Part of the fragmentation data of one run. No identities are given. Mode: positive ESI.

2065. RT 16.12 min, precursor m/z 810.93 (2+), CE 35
strong (>30%): 679.84 680.57 736.66
medium (5-30%): 666.04 722.73 727.76 737.64 788.09 793.21 994.50 1065.53 1164.56 1165.52 1221.63
weak (<5%): 308.23 667.05 723.73 1222.57

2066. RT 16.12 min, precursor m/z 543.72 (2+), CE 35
strong (>30%): 526.08 526.95 535.56
medium (5-30%): 403.91 439.19 439.90 448.02 512.17 513.01 517.20 517.86 520.88 527.92 534.82
weak (<5%): 449.04 456.98 503.62

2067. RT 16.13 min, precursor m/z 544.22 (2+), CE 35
strong (>30%): 526.09 526.82 535.17
medium (5-30%): 439.39 447.94 448.90 512.20 517.58 520.97 527.44 535.93
weak (<5%): 403.73 430.53 440.47 457.08 512.89

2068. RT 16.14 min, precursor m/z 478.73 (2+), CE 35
strong (>30%): 469.53
medium (5-30%): 456.56 470.47

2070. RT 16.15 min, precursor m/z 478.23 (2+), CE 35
strong (>30%): 469.51
medium (5-30%): 456.44 470.37

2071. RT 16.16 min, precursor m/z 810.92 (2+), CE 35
strong (>30%): 680.09 736.64
medium (5-30%): 666.07 680.94 722.64 723.43 727.75 737.66 787.95 788.78 793.52 994.46 1065.50 1164.66 1165.63 1221.57 1222.63
weak (<5%): 666.91

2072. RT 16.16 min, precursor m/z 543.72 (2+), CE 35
strong (>30%): 526.12 526.98 535.14
medium (5-30%): 430.56 439.12 439.82 447.70 448.48 456.94 512.12 512.98 517.49 520.95 527.83 535.88
weak (<5%): 403.75 404.45 440.43

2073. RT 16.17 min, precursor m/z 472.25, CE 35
strong (>30%): 220.16 310.27 455.36
medium (5-30%): 163.10 221.10 222.12 236.12 293.29 311.26 336.30 453.39 454.33 456.28 461.74 462.58
weak (<5%): 345.36 426.12 463.45

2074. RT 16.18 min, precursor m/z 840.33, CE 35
strong (>30%): 822.34 823.35
medium (5-30%): 804.39
weak (<5%): 794.45 805.31

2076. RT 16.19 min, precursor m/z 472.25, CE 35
strong (>30%): 220.14 310.31 455.28
medium (5-30%): 163.10 221.11 222.19 236.31 293.30 311.35 336.26 345.27 454.28 456.37 461.70 462.53 463.47
weak (<5%): 335.30 453.42

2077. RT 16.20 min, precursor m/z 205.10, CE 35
strong (>30%): 188.11
medium (5-30%): 189.11

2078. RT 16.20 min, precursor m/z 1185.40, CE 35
strong (>30%): 551.28 713.18 1005.20 1006.27 1167.14
medium (5-30%): 533.22 552.32 625.24 643.33 714.11 731.30 823.37 824.39 875.22 876.11 893.34 985.24 987.32

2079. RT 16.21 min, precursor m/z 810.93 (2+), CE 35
strong (>30%): 680.06 736.64
medium (5-30%): 666.10 681.08 722.75 727.72 737.64 788.22 793.06 794.18 994.43 1065.53 1164.57 1165.57 1221.60
weak (<5%): 637.89 1166.55 1222.54

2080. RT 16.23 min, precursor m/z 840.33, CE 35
strong (>30%): 822.36 823.34
medium (5-30%): 804.31

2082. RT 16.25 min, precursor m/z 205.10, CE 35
strong (>30%): 188.06
medium (5-30%): 189.09

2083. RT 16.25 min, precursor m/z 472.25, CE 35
strong (>30%): 220.16 310.33 455.31
medium (5-30%): 163.15 221.15 222.20 236.24 293.31 311.36 336.41 454.37 456.42 462.10 462.87
weak (<5%): 223.27 335.60 373.33

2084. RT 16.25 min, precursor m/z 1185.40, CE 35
strong (>30%): 533.22 551.20 713.21 1005.17 1006.16 1167.29
medium (5-30%): 552.26 643.30 661.24 714.29 823.19 875.15 876.13 893.38 985.28 1149.20 1166.62 1168.31

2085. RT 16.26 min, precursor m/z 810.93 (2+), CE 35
strong (>30%): 680.10 736.63
medium (5-30%): 666.14 681.08 722.69 723.66 727.67 737.58 788.15 789.06 792.90 793.79 1065.59 1164.63 1165.68 1221.59 1222.65
weak (<5%): 994.61

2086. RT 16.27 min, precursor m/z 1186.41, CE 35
strong (>30%): 551.25 713.18 1005.27 1006.21 1167.24
medium (5-30%): 533.25 552.24 643.24 714.22 731.32 823.11 875.24 893.22 1004.55 1007.24 1023.24 1166.54 1168.27

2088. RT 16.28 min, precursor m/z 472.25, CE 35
strong (>30%): 220.14 222.13 310.27 455.28
medium (5-30%): 163.07 221.31 223.22 236.27 293.33 311.34 336.26 337.37 345.05 426.99 454.28 456.34 461.59 462.57

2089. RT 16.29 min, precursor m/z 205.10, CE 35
strong (>30%): 188.12
medium (5-30%): 189.13

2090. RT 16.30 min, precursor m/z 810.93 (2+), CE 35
strong (>30%): 679.88 680.53 736.37 737.11
medium (5-30%): 665.78 666.65 681.52 722.42 787.86 788.65 793.34 994.52 1065.47 1164.57 1165.60 1166.71 1221.60 1222.60

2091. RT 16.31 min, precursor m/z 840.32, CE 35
strong (>30%): 822.34 823.40
medium (5-30%): 804.37
weak (<5%): 794.37

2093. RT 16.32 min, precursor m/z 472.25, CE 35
strong (>30%): 220.14 222.24 310.30 336.16 455.29 461.88
medium (5-30%): 163.13 165.19 221.29 223.28 234.21 239.22 293.19 311.37 453.37 454.35 456.19 463.05

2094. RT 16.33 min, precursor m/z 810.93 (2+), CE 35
strong (>30%): 680.08 736.64
medium (5-30%): 665.80 666.65 681.08 722.69 737.60 788.07 793.08 794.09 1065.53 1164.53 1165.54 1221.58 1222.56
weak (<5%): 723.58 994.54 1066.59

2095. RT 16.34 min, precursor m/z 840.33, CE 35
strong (>30%): 822.29 823.39
weak (<5%): 794.25 804.36

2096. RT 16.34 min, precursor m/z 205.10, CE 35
strong (>30%): 188.06
medium (5-30%): 189.15

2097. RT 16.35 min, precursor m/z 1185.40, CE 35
strong (>30%): 533.10 551.21 713.37 1005.26 1006.41 1167.21
medium (5-30%): 644.49 661.31 806.22 843.30 874.91 986.35 1003.71 1004.60 1020.70 1024.24 1165.34 1166.22

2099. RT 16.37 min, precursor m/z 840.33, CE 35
strong (>30%): 822.30 823.36
medium (5-30%): 804.38
weak (<5%): 805.44

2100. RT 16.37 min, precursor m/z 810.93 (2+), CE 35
strong (>30%): 680.10 736.62
medium (5-30%): 666.13 681.16 722.65 727.71 737.55 788.15 793.48 1065.53 1164.54 1165.58 1221.61 1222.58
weak (<5%): 789.03 994.57 1066.57 1166.68

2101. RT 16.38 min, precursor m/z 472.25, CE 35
strong (>30%): 220.25 222.16 310.34 454.25 461.68 462.52
medium (5-30%): 165.16 221.42 223.16 293.26 311.42 336.33 345.44 380.89 426.46 453.29 455.26 463.51

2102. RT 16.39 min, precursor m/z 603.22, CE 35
strong (>30%): 323.14 585.22 586.26
medium (5-30%): 277.22 324.19 411.22 497.14 557.31 558.29 587.26
weak (<5%): 295.23 409.27 412.23 498.11 592.54

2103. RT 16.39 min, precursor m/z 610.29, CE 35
strong (>30%): 397.28 448.27
medium (5-30%): 195.11 236.14 365.28 366.22 368.30 398.25 436.23 449.36 577.31 578.31
weak (<5%): 396.24 399.28 434.24 450.39

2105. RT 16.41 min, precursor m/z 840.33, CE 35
strong (>30%): 822.34 823.38
medium (5-30%): 804.34
weak (<5%): 805.39

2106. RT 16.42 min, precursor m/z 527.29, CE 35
strong (>30%): 218.24 220.26 275.21 276.26 279.22 291.35 293.22 310.37 509.28 510.37
medium (5-30%): 176.20 222.25 289.30 294.36 306.25 348.30 363.39 504.93

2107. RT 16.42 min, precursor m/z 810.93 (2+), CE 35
strong (>30%): 680.12 722.68 736.36 737.27
medium (5-30%): 665.88 666.53 681.10 727.72 788.20 793.13 794.06 1065.50 1066.53 1164.56 1165.52 1166.62 1221.60 1222.61

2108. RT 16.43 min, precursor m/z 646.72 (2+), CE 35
strong (>30%): 329.85 410.84 556.87 982.26 983.21
medium (5-30%): 293.07 375.87 491.67 549.15 550.15 557.85 623.65 628.52 636.51 637.39 820.35 821.40 984.32

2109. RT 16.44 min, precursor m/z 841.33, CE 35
strong (>30%): 822.37 823.35
medium (5-30%): 804.34 824.31

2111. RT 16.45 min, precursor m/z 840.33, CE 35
strong (>30%): 822.35 823.37
medium (5-30%): 804.35

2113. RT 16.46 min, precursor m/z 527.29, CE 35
strong (>30%): 218.21 220.17 275.25 276.31 279.23 291.25 293.31 310.29 509.25 510.43
medium (5-30%): 219.17 222.13 237.15 289.28 292.28 348.37 363.12 511.47

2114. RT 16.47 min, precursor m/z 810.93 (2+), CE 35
strong (>30%): 680.08 736.35 737.04
medium (5-30%): 666.07 681.07 722.37 723.13 727.74 787.95 788.56 793.15 794.05 994.59 1065.45 1164.55 1165.56 1221.62 1222.65

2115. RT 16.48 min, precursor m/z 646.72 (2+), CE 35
strong (>30%): 410.91 556.64 557.33 982.28 983.31
medium (5-30%): 293.21 329.89 384.99 491.88 551.61 558.86 622.59 628.15 636.50 637.54 820.21 821.36 984.42

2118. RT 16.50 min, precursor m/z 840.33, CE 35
strong (>30%): 822.34 823.35
medium (5-30%): 804.39
weak (<5%): 805.49

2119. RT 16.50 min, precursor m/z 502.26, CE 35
strong (>30%): 470.29 485.34
medium (5-30%): 371.31 403.32 452.32 453.33 471.33 484.34 486.32
weak (<5%): 413.29 454.34

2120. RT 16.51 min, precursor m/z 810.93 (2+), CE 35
strong (>30%): 680.13 736.62
medium (5-30%): 666.12 667.06 681.04 722.71 727.79 737.51 787.90 788.68 1065.48 1066.62 1164.58 1165.61 1221.62 1222.62
weak (<5%): 792.93 793.67

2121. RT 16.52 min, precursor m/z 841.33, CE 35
strong (>30%): 822.36 823.38
medium (5-30%): 804.35 824.36
weak (<5%): 805.37

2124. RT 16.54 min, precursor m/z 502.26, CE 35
strong (>30%): 470.35 485.32
medium (5-30%): 371.38 403.24 452.25 453.27 454.32 471.35 484.36 486.36
weak (<5%): 413.29

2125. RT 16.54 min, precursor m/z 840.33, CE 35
strong (>30%): 822.37 823.32
medium (5-30%): 804.36

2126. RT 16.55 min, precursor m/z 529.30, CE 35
strong (>30%): 265.17
medium (5-30%): 177.07 248.28

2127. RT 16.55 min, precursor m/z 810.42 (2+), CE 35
strong (>30%): 679.90 680.59 736.56
medium (5-30%): 666.14 667.18 722.64 737.55 788.19 792.83 793.79 1065.47 1164.62 1165.55 1221.62 1222.77
weak (<5%): 727.55 1066.60 1166.48

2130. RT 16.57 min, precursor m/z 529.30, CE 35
strong (>30%): 265.13
medium (5-30%): 177.16 248.21

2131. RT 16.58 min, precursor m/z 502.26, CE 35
strong (>30%): 470.31
medium (5-30%): 371.22 403.22 452.26 453.30 471.38 484.41 485.31 486.28
weak (<5%): 413.29 454.32 487.17

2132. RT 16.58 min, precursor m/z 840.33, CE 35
strong (>30%): 822.33
medium (5-30%): 804.39 823.38
weak (<5%): 805.44

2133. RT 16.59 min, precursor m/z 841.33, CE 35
strong (>30%): 822.41 823.37
medium (5-30%): 804.38 824.31
weak (<5%): 805.31

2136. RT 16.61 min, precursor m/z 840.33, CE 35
strong (>30%): 822.35 823.33
medium (5-30%): 804.34
weak (<5%): 805.34

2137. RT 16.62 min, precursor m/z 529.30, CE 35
strong (>30%): 265.21
medium (5-30%): 177.19 248.26

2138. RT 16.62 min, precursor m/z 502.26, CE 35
strong (>30%): 470.35 485.34
medium (5-30%): 382.22 403.28 413.25 452.27 453.27 454.37 471.34 484.43 486.33
weak (<5%): 371.24 414.28 431.35 487.23

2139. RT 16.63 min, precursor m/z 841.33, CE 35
strong (>30%): 822.35 823.36
medium (5-30%): 824.36
weak (<5%): 804.37

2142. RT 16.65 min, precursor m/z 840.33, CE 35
strong (>30%): 822.33 823.35
medium (5-30%): 804.35

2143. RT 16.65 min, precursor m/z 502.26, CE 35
strong (>30%): 470.27 485.38
medium (5-30%): 382.13 383.18 413.27 414.22 431.25 452.30 453.33 454.28 471.30 484.47 486.37 487.37
weak (<5%): 356.29 399.26 403.24 427.22

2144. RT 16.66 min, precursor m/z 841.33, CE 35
strong (>30%): 822.38 823.38
medium (5-30%): 824.43
weak (<5%): 804.35 805.36

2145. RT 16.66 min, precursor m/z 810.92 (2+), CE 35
strong (>30%): 680.09 736.63
medium (5-30%): 666.08 666.96 681.04 722.70 727.70 737.56 788.17 793.00 1065.48 1164.58 1165.60 1221.66 1222.72
weak (<5%): 308.37 723.68 1066.60

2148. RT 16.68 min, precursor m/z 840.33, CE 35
strong (>30%): 822.37
medium (5-30%): 804.30 823.38
weak (<5%): 805.35

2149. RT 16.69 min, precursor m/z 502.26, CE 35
strong (>30%): 382.27 470.30 485.31
medium (5-30%): 383.29 413.25 414.24 427.35 431.24 452.29 453.34 454.39 471.29 484.30 486.33 487.33
weak (<5%): 356.29 399.22 403.18

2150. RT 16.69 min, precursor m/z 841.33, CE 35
strong (>30%): 822.36 823.37
medium (5-30%): 824.32
weak (<5%): 804.34 805.37

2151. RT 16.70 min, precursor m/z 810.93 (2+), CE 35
strong (>30%): 680.10 736.62
medium (5-30%): 666.15 681.14 722.40 723.08 727.77 737.59 788.01 789.02 994.45 1065.52 1164.62 1165.59 1221.67 1222.64
weak (<5%): 793.01 793.80

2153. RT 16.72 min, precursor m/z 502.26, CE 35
strong (>30%): 382.20 470.31 485.32
medium (5-30%): 356.29 383.20 413.28 414.30 431.31 452.26 453.40 454.43 471.30 484.35 486.36
weak (<5%): 399.24 403.23 427.39 487.28

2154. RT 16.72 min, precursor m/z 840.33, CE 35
strong (>30%): 822.35
medium (5-30%): 804.40 823.36
weak (<5%): 794.36

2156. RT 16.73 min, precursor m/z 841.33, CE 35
strong (>30%): 822.37 823.38
medium (5-30%): 824.34
weak (<5%): 794.43 804.37

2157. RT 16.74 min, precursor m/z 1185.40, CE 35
strong (>30%): 713.18 1005.19 1006.30 1167.25
medium (5-30%): 533.33 534.30 551.14 552.29 643.23 677.25 714.17 822.93 875.23 893.11 985.15 1004.50 1149.30 1150.21

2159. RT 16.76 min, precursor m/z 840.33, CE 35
strong (>30%): 822.33
medium (5-30%): 804.41 823.38

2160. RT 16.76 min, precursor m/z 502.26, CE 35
strong (>30%): 382.18 470.31 484.25 485.31 486.38
medium (5-30%): 383.27 399.36 403.31 413.20 414.21 427.17 431.25 452.32 453.25 454.23 471.38 487.35
weak (<5%): 443.47

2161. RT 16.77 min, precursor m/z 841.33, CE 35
strong (>30%): 822.39 823.36
medium (5-30%): 804.34 824.37

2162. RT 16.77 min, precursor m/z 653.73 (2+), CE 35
strong (>30%): 637.90
medium (5-30%): 293.18 556.91 638.92 982.28 983.31
weak (<5%): 636.60

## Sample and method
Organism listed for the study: Solanum melongena
Instrument: LTQ-FT (Thermo Fisher Scientific)
Sample: organism: Solanum melongena; tissue: peel of fruit; cultivar: Senryounigou
Project: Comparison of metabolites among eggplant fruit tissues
